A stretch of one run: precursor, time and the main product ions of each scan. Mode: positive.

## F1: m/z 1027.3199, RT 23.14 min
Mass      int
===================
237.093   0.122
755.191   0.036
756.278   0.032
976.843   0.104
977.601   0.762
978.346   1.000

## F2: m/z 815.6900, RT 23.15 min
Mass      int
===================
184.069   1.000
185.066   0.202
186.053   0.065
796.765   0.063
797.815   0.256
815.702   0.595

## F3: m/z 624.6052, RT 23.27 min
Mass      int
===================
296.285   0.017
314.279   0.024
353.393   0.018
393.248   0.024
398.371   0.018
506.309   0.023
550.451   0.038
564.380   0.041
566.605   0.057
568.509   0.092
582.514   0.020
592.719   0.017
605.433   0.017
606.723   0.204
607.767   0.076
615.978   0.097
616.596   0.022
624.598   1.000

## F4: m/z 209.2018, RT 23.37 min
Mass      int
===================
135.154   0.008
139.003   0.102
149.102   0.106
151.046   0.015
152.109   0.133
153.174   0.021
166.167   0.015
167.099   0.052
181.172   0.012
191.050   0.167
192.240   0.077
209.205   1.000

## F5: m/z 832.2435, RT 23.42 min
Mass      int
===================
147.066   0.090
149.046   0.327
184.074   0.065
221.085   0.500
225.044   0.189
239.096   0.174
267.000   0.117
281.053   0.477
285.011   0.248
299.063   0.346
326.967   0.059
341.019   0.266
344.978   0.095
355.072   1.000
359.031   0.204
400.986   0.131
415.039   0.239
429.091   0.053

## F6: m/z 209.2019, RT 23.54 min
Mass      int
===================
139.149   0.546
149.144   0.504
152.163   0.688
153.197   0.213
163.122   0.058
166.206   0.179
167.102   0.347
168.089   0.052
182.176   1.000
183.117   0.079
191.107   0.984
192.101   0.475

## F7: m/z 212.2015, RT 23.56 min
Mass      int
===================
72.083    0.213
108.132   0.027
109.131   0.007
110.147   0.008
111.146   0.010
127.154   0.012
141.122   0.208
142.145   0.014
151.153   0.008
153.193   0.154
166.148   0.010
170.213   0.039
184.217   0.012
194.219   0.120
212.205   1.000

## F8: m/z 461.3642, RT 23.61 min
Mass      int
===================
85.120    0.315
99.083    0.385
141.119   0.760
149.074   0.102
155.183   0.586
255.201   0.037
289.062   1.000
303.128   0.846
307.241   0.366
321.220   0.288
401.203   0.060
403.220   0.043
442.827   0.033
443.541   0.110
452.932   0.034

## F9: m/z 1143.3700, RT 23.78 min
Mass      int
===================
406.338   0.277
430.271   0.522
647.593   0.361
711.433   0.471
824.205   0.223
858.307   0.384
875.943   0.210
881.027   0.187
925.238   0.503
947.857   0.300
1000.872  0.188
1016.932  0.277
1043.627  0.359
1083.810  1.000
1099.138  0.341
1125.142  0.798
1126.005  0.486
1133.960  0.656

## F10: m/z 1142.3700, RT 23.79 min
Mass      int
===================
797.692   0.333
879.774   0.207
939.711   0.320
960.617   0.281
968.903   0.359
981.456   0.322
1027.118  0.560
1043.848  0.209
1057.426  0.398
1083.931  0.158
1089.739  0.189
1096.107  0.247
1098.132  0.305
1104.077  0.139
1106.694  0.317
1123.850  1.000
1125.147  0.602
1134.050  0.454

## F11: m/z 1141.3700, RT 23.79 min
Mass      int
===================
654.750   0.186
795.588   0.216
806.222   0.150
810.560   0.181
817.226   0.173
921.599   0.129
952.073   0.151
1021.064  0.156
1045.318  0.203
1056.063  0.461
1056.952  0.221
1081.798  0.648
1083.051  0.197
1085.669  0.196
1093.953  0.179
1094.944  0.227
1108.720  0.196
1123.950  1.000

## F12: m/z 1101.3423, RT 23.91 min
Mass      int
===================
237.163   0.056
238.058   0.034
756.747   0.038
757.771   0.058
822.881   0.042
952.749   0.061
1017.354  0.057
1041.952  0.065
1051.717  0.042
1052.928  0.278
1053.537  1.000
1055.903  0.036
1072.767  0.035
1075.104  0.051
1077.001  0.095
1084.099  0.131

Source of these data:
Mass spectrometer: LTQ Velos ETD
Run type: pooled QC
Method: LC-MS/MS lipidomics, positive mode
Study: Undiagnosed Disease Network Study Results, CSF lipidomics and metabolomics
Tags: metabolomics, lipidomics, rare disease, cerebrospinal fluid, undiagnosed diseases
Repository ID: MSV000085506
